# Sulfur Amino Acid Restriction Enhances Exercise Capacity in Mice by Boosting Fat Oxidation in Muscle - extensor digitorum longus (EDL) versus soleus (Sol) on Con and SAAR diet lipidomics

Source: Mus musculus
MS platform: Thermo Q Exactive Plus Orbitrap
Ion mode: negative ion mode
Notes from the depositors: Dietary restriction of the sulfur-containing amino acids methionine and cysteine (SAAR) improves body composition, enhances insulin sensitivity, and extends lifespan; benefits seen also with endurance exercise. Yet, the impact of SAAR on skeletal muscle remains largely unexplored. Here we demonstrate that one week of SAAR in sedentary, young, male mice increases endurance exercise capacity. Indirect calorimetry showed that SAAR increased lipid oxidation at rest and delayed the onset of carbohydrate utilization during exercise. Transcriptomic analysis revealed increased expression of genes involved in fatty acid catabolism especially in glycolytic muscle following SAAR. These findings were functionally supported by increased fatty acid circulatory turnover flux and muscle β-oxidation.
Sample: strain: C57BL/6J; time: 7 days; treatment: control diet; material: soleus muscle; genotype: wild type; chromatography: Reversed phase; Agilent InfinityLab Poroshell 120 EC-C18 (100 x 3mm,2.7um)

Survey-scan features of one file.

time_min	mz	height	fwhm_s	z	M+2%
16.29	689.537	1.9e5	7	-	-
16.29	549.525	1.7e5	46	-	-
16.29	905.672	1.6e5	13	1	-
16.29	551.505	1.5e5	26	-	-
16.32	624.558	4.2e5	8	1	-
16.32	834.656	4.0e5	11	-	-
16.32	888.671	2.2e5	11	-	-
16.32	591.453	1.7e5	8	-	-
16.32	255.822	1.6e5	11	-	-
16.32	679.510	1.5e5	7	-	-
16.34	523.473	1.7e5	28	-	-
16.34	201.802	1.5e5	24	-	-
16.36	832.645	8.3e5	8	1	-
16.36	636.594	7.1e5	11	1	-
16.36	846.600	5.2e5	8	1	-
16.36	864.668	3.4e5	10	1	39
16.36	933.704	2.5e5	22	1	-
16.36	938.693	2.1e5	7	1	-
16.36	796.668	1.5e5	7	-	-
16.39	776.418	1.1e6	11	1	11
16.39	673.500	1.0e6	10	-	-
16.39	696.548	9.2e5	10	-	-
16.39	699.519	7.1e5	20	-	-
16.39	675.501	4.0e5	15	1	-
16.39	849.752	3.3e5	11	1	27
16.39	313.218	3.1e5	15	-	-
16.39	672.503	2.7e5	8	-	-
16.39	652.994	2.6e5	10	-	-
16.39	877.784	2.4e5	11	-	-
16.39	719.729	1.6e5	11	-	-
16.41	822.603	4.2e5	10	-	-
16.41	639.521	3.5e5	13	1	-
16.41	703.697	2.4e5	11	-	-
16.41	872.616	2.2e5	7	-	-
16.41	521.437	2.0e5	14	-	-
16.41	757.610	1.9e5	6	-	-
16.41	773.739	1.8e5	39	-	-
16.41	882.708	1.4e5	6	-	-
16.43	730.575	7.9e5	17	1	21
16.43	931.663	4.0e5	14	1	49
16.43	299.202	3.1e5	13	-	-
16.43	618.585	2.7e5	11	1	-
16.43	810.720	1.4e5	15	-	-
16.46	747.723	9.5e5	11	1	17
16.46	799.661	7.2e5	11	1	22
16.46	533.530	4.0e5	11	1	-
16.46	650.573	2.9e5	7	-	-
16.46	872.880	2.3e5	11	-	-
16.46	814.602	1.5e5	8	-	-
16.46	825.630	1.5e5	17	-	-
16.46	754.658	1.4e5	15	-	-
16.48	681.580	1.4e6	10	1	29
16.48	657.580	1.3e6	10	1	-
16.48	630.561	8.7e5	10	1	35
16.48	625.438	3.6e5	8	1	-
16.48	594.583	3.2e5	11	1	-
16.48	953.732	3.0e5	20	1	-
16.48	848.618	3.0e5	10	-	-
16.48	845.797	1.8e5	18	-	-
16.50	683.528	1.0e6	13	1	-
16.50	644.598	9.7e5	10	1	-
16.50	698.631	5.3e5	13	-	-
16.50	787.755	4.8e5	11	1	-
16.50	899.724	4.4e5	11	-	-
16.53	773.588	4.3e5	8	1	-
16.53	687.666	3.0e5	10	1	-
16.53	557.437	2.4e5	25	-	-
16.53	674.588	2.3e5	10	-	-
16.53	702.608	2.0e5	13	-	-
16.53	944.658	1.9e5	11	1	-
16.53	690.606	1.8e5	7	-	-
16.53	903.801	1.8e5	13	-	-
16.53	892.683	1.6e5	6	-	-
16.55	726.535	1.4e6	11	-	-
16.55	979.745	8.1e5	20	-	-
16.55	682.527	7.6e5	11	-	-
16.55	722.562	4.1e5	13	-	-
16.55	725.534	3.8e5	10	-	-
16.55	680.119	2.7e5	10	-	-
16.57	769.351	1.0e6	14	1	-
16.57	724.646	7.0e5	8	1	-
16.57	700.606	5.2e5	107	-	-
16.57	742.333	4.8e5	13	1	48
16.57	789.626	4.1e5	13	-	-
16.57	959.721	4.1e5	26	1	-
16.57	790.630	3.6e5	22	-	-
16.57	641.537	3.2e5	15	-	-
16.57	501.432	2.7e5	10	-	-
16.57	771.636	2.1e5	7	-	-
16.57	698.519	1.5e5	7	-	-
16.60	654.580	8.2e5	10	1	12
16.60	571.453	7.1e5	42	1	-
16.60	627.561	5.4e5	10	1	26
16.60	642.561	3.6e5	8	1	-
16.60	807.610	3.5e5	14	-	-
16.60	566.524	2.5e5	29	-	-
16.60	761.739	1.9e5	11	1	-
16.60	606.584	1.4e5	7	-	-
16.60	771.561	1.4e5	6	-	-
16.62	758.607	8.5e5	11	-	-
